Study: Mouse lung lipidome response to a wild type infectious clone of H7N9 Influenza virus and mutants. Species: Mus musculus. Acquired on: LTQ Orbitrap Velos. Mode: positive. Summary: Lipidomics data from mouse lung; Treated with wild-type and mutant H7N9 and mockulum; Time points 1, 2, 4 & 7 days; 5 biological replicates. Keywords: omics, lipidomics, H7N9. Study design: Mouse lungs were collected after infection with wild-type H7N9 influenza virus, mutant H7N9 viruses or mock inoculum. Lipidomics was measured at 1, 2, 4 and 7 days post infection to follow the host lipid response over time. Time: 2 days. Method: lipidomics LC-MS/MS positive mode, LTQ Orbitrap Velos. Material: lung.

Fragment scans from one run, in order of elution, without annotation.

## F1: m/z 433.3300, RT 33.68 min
98.984 100
210.949 33
149.022 24
208.952 20
239.000 5
320.915 5
322.913 4
313.271 4
212.946 4
363.019 3
167.034 2

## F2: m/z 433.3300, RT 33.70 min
293.125 100
320.916 96
275.044 89
289.085 77
322.922 77
127.126 73
307.174 71
141.010 65
85.097 32
415.324 31
148.994 23
166.985 16
318.947 15
416.346 15

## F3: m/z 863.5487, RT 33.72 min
776.688 100
678.626 96
804.721 41
845.466 38
656.647 30
765.641 22
207.952 22
677.855 18
846.519 11
803.620 11
521.430 10
789.980 8
479.232 7
827.581 7

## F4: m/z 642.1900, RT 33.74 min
624.495 100
625.627 24
597.375 23
388.331 20
357.106 16
299.074 16
623.466 15
281.097 12
584.534 11
579.490 10
283.139 10
582.431 9
371.155 8
581.451 8

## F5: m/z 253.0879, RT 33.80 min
235.115 100
194.993 83
210.963 77
217.162 15
207.182 13
193.016 13
179.119 7
137.150 6
225.171 5
169.130 5
165.165 5
151.099 4
236.189 4
141.054 4

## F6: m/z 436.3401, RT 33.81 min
100.112 100
98.984 34
149.022 22
324.231 15
264.266 9
167.000 4
97.065 4
147.032 4
287.120 4
344.733 4
313.912 4
292.789 3
221.045 3
431.876 3

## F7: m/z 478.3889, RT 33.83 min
100.112 100
97.065 67
149.023 48
150.835 41
99.044 39
184.070 35
125.094 34
163.078 33
272.011 33
386.429 32
115.074 29
237.872 28
129.908 27
250.232 27

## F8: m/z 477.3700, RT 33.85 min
95.085 100
123.080 94
109.101 92
224.283 85
360.308 85
459.424 82
211.085 81
173.086 78

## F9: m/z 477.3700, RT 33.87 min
432.342 100
459.418 36
460.319 24
431.233 16
419.378 6
417.420 6
441.424 6
370.177 5
415.272 4
389.420 4
327.233 3
341.358 3
433.379 3
290.293 3

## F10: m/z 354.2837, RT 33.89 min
103.038 100
175.037 81
337.196 38
336.201 8
266.937 6
309.183 4

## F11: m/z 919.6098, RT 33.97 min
770.693 100
832.545 97
757.588 84
856.756 63
883.818 52
859.836 44
734.712 39
837.944 36
911.331 33
635.421 33
833.633 30
826.796 29
648.444 28
861.638 26

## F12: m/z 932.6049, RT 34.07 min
874.608 100
914.785 91
627.709 82
847.729 65
872.793 63
900.649 59
792.590 45
845.613 36
672.726 36
599.582 31
614.577 31
770.724 30
887.791 30
650.464 29

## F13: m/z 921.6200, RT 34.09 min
836.718 100
903.581 61
835.529 54
863.518 50
861.686 48
834.626 46
553.324 44
847.697 38
889.791 36
781.554 35
736.768 35
619.469 34
631.675 33
877.079 31

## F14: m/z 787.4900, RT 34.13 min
602.519 100
183.941 68
524.270 63
769.469 58
569.424 24
468.193 21
219.018 16
742.559 15
184.856 15
729.542 15
689.595 11
601.574 11
727.742 8
350.190 7

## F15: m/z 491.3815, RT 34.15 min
473.340 100
474.361 29
431.198 25
446.372 24
455.378 23
403.053 19
433.405 15
482.990 14
428.375 14
435.205 11
445.376 8
195.080 7
402.198 6
270.198 6

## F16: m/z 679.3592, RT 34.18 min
661.386 100
662.574 65
621.459 24
619.538 15
393.196 13
633.547 13
616.659 13
643.539 12
549.482 12
184.043 12
634.451 11
494.543 9
563.655 8
588.913 7

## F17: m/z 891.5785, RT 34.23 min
647.518 100
891.567 98
706.739 56
873.681 55
804.796 36
831.692 14
646.447 14
855.548 14
806.455 13
846.845 12
607.207 11
773.606 10
751.630 9
874.561 9

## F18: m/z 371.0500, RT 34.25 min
195.035 100
116.968 21
285.008 13
355.068 10
268.948 8
310.995 8
329.006 7
159.014 3
371.053 3
353.042 3
192.896 2
118.983 2
266.998 2

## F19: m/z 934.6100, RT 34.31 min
872.540 100
847.596 96
916.736 65
815.587 47
898.624 37
802.518 30
874.652 26
792.266 24
789.578 23
758.581 22
654.576 22
876.845 22
852.587 19
747.497 18

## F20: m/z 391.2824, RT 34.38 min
279.134 100
149.006 88
113.045 31
167.000 20
261.017 18
373.313 8

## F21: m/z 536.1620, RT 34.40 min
299.060 100
281.050 75
149.044 70
344.975 33
415.035 18
167.054 14
359.027 14
221.083 13
341.016 10
326.964 9
223.062 8
225.041 8
239.093 6
147.065 5

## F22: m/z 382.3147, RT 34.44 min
103.047 100
175.073 50
364.211 39
337.281 18
365.254 10
347.290 6
346.212 4
323.180 3
319.156 3
325.004 3
322.199 3
306.900 3
225.037 3
324.115 2

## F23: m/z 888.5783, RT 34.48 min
800.553 100
703.704 83
801.585 71
857.680 38
870.692 28
828.683 19
829.651 16
455.417 9
456.327 8
681.800 8
852.616 8
799.656 7
830.725 7
814.627 7

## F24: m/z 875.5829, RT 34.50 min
690.631 100
770.643 74
788.501 57
815.483 56
790.484 52
857.419 41
787.597 39
830.656 36
789.564 26
524.372 26
552.427 24
843.588 15
817.564 14
691.744 12

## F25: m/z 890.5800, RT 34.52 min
705.559 100
803.593 51
802.556 38
872.384 20
754.583 18
854.488 11
785.748 9
827.747 9
801.698 8
830.529 8
606.198 7
562.367 7
859.589 7
813.519 6

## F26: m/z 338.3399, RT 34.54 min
321.266 100
303.349 38
320.168 33
293.173 18
240.206 7
278.178 6
265.294 6
170.137 5
268.286 5
280.188 5
198.232 4
254.263 4
302.311 4
282.355 4

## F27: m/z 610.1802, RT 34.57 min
355.068 100
285.008 31
221.083 26
299.060 19
149.044 15
281.050 14
400.983 14
239.094 13
415.035 10
418.994 6
266.997 4
344.974 4
167.054 4
225.042 4

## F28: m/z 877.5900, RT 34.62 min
791.591 100
790.593 43
792.618 30
817.545 22
832.703 21
859.627 19
789.921 15
692.746 14
693.599 8
772.636 8
819.608 8
577.726 7
678.716 7
757.836 7

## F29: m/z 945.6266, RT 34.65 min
592.279 100
770.507 88
900.797 61
552.409 54
362.247 35
714.562 27
658.525 20
498.287 17
524.395 17
647.600 16
219.225 15
742.567 15
927.879 15
468.260 11

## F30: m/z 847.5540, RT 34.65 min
184.072 100
789.459 15
185.074 10
219.174 9
664.497 8
306.170 7
115.075 7
435.151 7
481.772 6
